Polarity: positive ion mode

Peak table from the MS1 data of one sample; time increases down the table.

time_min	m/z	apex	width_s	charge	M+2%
2.06	457.231	3.6e3	2	3	-
2.06	273.058	2.1e3	2	-	-
2.06	247.128	4.1e3	3	-	-
2.07	446.906	2.2e3	2	-	-
2.07	358.695	3.4e3	2	2	-
2.08	257.979	1.0e4	7	-	-
2.08	295.127	9.6e3	2	-	-
2.08	258.133	2.8e3	5	-	-
2.08	360.200	6.3e3	2	3	-
2.08	236.073	4.7e3	15	-	-
2.08	130.015	2.9e3	4	-	-
2.08	357.080	2.0e3	19	-	-
2.09	118.122	5.7e3	22	-	-
2.09	383.690	3.0e3	2	2	-
2.09	318.166	2.9e3	2	-	-
2.09	239.966	6.4e3	8	-	-
2.09	440.214	2.1e3	3	-	-
2.10	403.716	2.6e3	3	2	-
2.10	404.212	1.9e3	3	-	-
2.10	302.194	2.7e3	3	-	-
2.10	339.069	2.0e3	83	-	-
2.11	221.653	2.8e3	2	-	-
2.11	130.018	2.8e3	4	-	-
2.11	195.122	3.0e3	2	-	-
2.11	383.027	2.9e3	2	-	-
2.11	439.185	2.5e3	2	-	-
2.11	233.077	1.9e3	2	-	-
2.12	275.987	2.2e3	3	-	-
2.12	185.022	1.2e4	66	-	-
2.12	393.229	2.0e3	3	-	-
2.13	352.148	2.4e3	2	2	-
2.13	367.703	5.0e3	2	2	-
2.13	367.954	3.7e3	2	-	-
2.13	489.935	3.7e3	2	3	-
2.13	544.767	2.8e3	2	2	-
2.13	544.513	2.6e3	3	2	-
2.13	436.013	2.2e3	3	-	-
2.13	242.002	2.1e3	3	-	-
2.13	435.813	2.0e3	3	-	-
2.14	384.114	8.1e3	2	1	-
2.15	413.698	2.7e3	2	2	-
2.15	386.901	2.6e3	2	3	-
2.15	327.163	2.2e3	2	-	-
2.15	275.990	2.0e3	6	-	-
2.15	300.688	2.0e3	3	2	-
2.15	406.201	1.1e4	2	2	-
2.15	347.847	6.0e3	2	3	-
2.15	407.213	2.7e3	2	-	-
2.15	290.429	2.4e3	2	-	-
2.15	409.171	2.3e3	2	-	-
2.15	424.192	2.3e3	2	2	-
2.16	450.261	8.3e3	2	2	-
2.16	521.268	5.8e3	2	2	-
2.16	425.180	3.7e3	2	2	-
2.16	258.130	2.9e3	32	-	-
2.16	283.785	2.6e3	2	-	-
2.16	461.251	4.7e3	2	1	-
2.16	201.123	3.7e3	3	-	-
2.17	218.151	4.9e3	84	-	-
2.17	416.286	2.3e3	2	-	-
2.17	223.109	2.2e3	2	-	-
2.17	533.330	3.4e3	2	-	-
2.17	333.210	3.1e3	2	-	-
2.18	390.203	6.9e3	2	3	-
2.18	267.169	5.5e3	2	2	-
2.18	70.012	5.1e3	132	-	-
2.18	506.460	4.8e3	2	-	-
2.18	482.885	3.9e3	2	3	-
2.18	271.913	3.5e3	5	-	-
2.18	506.661	3.3e3	2	-	-
2.18	632.824	3.1e3	2	2	-
2.18	632.573	2.3e3	2	2	-
2.18	255.000	1.9e3	4	-	-
2.18	301.133	8.9e3	2	1	-
2.18	506.258	3.7e3	2	-	-
2.18	362.417	2.9e3	3	-	-
2.18	282.903	2.7e3	3	-	-
2.18	384.199	2.5e3	2	2	-
2.18	422.216	2.3e3	4	-	-
2.18	362.669	1.9e3	2	-	-
2.19	302.416	4.2e3	2	-	-
2.19	306.916	3.1e3	2	-	-
2.19	612.821	8.2e3	2	2	-
2.19	202.013	6.0e3	121	-	-
2.19	421.531	4.5e3	2	3	-
2.19	490.785	3.9e3	2	2	-
2.19	302.664	2.9e3	2	-	-
2.19	631.791	2.5e3	2	-	-
2.19	491.283	2.0e3	3	-	-
2.20	207.110	1.0e4	2	1	-
2.20	302.410	3.9e3	2	-	-
2.20	130.017	2.7e3	6	-	-
2.20	543.621	2.0e3	2	3	-
2.20	201.043	4.9e3	2	-	-
2.20	384.554	3.5e3	2	3	-
2.20	282.907	2.9e3	19	-	-
2.20	436.221	2.2e3	3	-	-
2.20	397.205	2.1e3	2	-	-
2.20	98.536	2.0e3	2	-	-
2.21	173.930	2.4e3	32	-	-
2.21	374.452	1.9e3	2	-	-
2.21	374.200	2.4e3	3	-	-
2.22	403.556	8.6e3	2	3	-
2.22	604.825	2.4e3	2	2	-
2.22	302.926	2.3e3	23	-	-
2.22	297.168	9.8e3	3	2	-
2.22	334.159	6.3e3	2	1	-
2.22	231.907	4.2e3	45	-	-
2.22	224.097	2.0e3	2	-	-
2.22	255.006	2.0e3	5	-	-
2.23	417.244	8.4e3	2	-	-
2.23	270.094	3.6e3	2	-	-
2.23	384.184	9.9e3	3	2	-
2.23	517.261	9.5e3	2	1	-
2.23	729.411	7.2e3	2	1	-
2.23	472.757	5.9e3	2	1	-
2.23	630.342	4.2e3	2	-	-
2.23	256.459	3.0e3	2	-	-
2.24	394.716	6.0e3	2	2	-
2.24	356.205	2.3e3	3	2	-
2.24	413.689	2.0e3	2	-	-
2.24	263.928	2.0e3	3	-	-
2.24	485.359	4.3e3	2	1	-
2.24	391.690	2.1e3	2	-	-
2.25	621.761	3.5e3	2	2	-
2.25	424.700	3.4e3	1	-	-
2.25	616.296	2.8e3	3	2	-
2.25	420.259	2.0e3	2	-	-
2.25	588.791	2.0e3	3	2	-
2.26	586.339	4.1e3	2	2	-
2.26	532.282	2.3e3	3	1	-
2.26	480.259	2.0e3	2	-	-
2.27	266.648	3.7e3	2	-	-
2.27	229.152	5.4e3	2	-	-
2.27	304.176	2.2e3	2	-	-
2.28	476.761	6.8e3	3	2	-
2.28	373.723	5.3e3	2	2	-
2.28	318.178	4.9e3	3	3	-
2.28	428.259	3.1e3	2	1	-
2.28	462.222	2.7e3	2	-	-
2.28	424.252	2.0e3	2	-	-
2.28	331.143	9.8e3	2	-	-
2.28	318.173	4.6e3	2	3	-
2.28	555.791	4.4e3	3	2	-
2.28	383.561	2.4e3	2	3	-
2.29	425.726	3.4e3	2	2	-
2.29	561.277	2.8e3	3	-	-
2.29	582.755	2.7e3	2	-	-
2.29	236.992	2.5e3	2	-	-
2.29	340.684	8.0e3	3	2	-
2.29	560.768	4.3e3	2	-	-
2.29	500.922	2.8e3	2	3	-
2.29	425.974	2.7e3	2	-	-
2.29	359.656	2.7e3	3	2	-
2.29	680.358	2.1e3	3	1	-
2.29	567.631	2.0e3	2	3	-
2.30	139.018	1.2e4	178	-	-
2.30	239.149	7.4e3	3	-	-
2.30	503.620	4.6e3	2	3	-
2.30	446.261	3.8e3	4	-	-
2.30	378.219	3.0e3	2	2	-
2.30	282.903	2.9e3	3	-	-
2.30	392.704	2.8e3	2	-	-
2.30	377.969	2.7e3	2	-	-
2.30	358.182	2.6e3	2	-	-
2.30	277.107	2.5e3	2	-	-
2.30	371.121	6.6e3	2	-	-
2.30	201.110	4.1e3	3	-	-
2.30	320.079	3.7e3	5	-	-
2.30	544.058	3.1e3	2	-	-
2.30	561.814	2.8e3	2	-	-
2.30	571.304	2.4e3	3	-	-
2.30	408.737	2.4e3	2	2	-
2.30	392.955	2.1e3	2	-	-
2.30	588.816	2.0e3	2	-	-
2.31	136.061	8.7e3	5	-	-
2.31	353.218	3.1e3	4	-	-
2.31	439.225	3.1e3	2	2	-
2.31	543.805	2.5e3	2	-	-
2.31	561.565	2.5e3	2	2	-
2.31	571.056	2.1e3	2	2	-
2.31	263.928	2.0e3	32	-	-
2.31	375.185	1.0e4	2	-	-
2.31	230.141	4.4e3	5	-	-
2.31	569.067	3.1e3	2	2	-
2.31	154.004	2.2e3	38	-	-
2.31	588.568	1.9e3	2	2	-
2.32	569.320	4.5e3	2	-	-
2.32	551.308	3.6e3	2	2	-
2.32	271.920	3.1e3	3	-	-
2.32	758.757	2.4e3	2	-	-
2.32	734.741	2.3e3	2	3	-
2.32	629.367	4.4e3	2	1	-
2.32	351.201	3.8e3	2	2	-
2.32	551.560	3.6e3	3	2	-
2.32	537.784	2.2e3	2	2	-
2.32	216.083	2.1e3	3	-	-
2.33	346.221	1.0e4	2	-	-
2.33	491.714	4.5e3	3	2	-
2.33	472.738	2.9e3	2	2	-
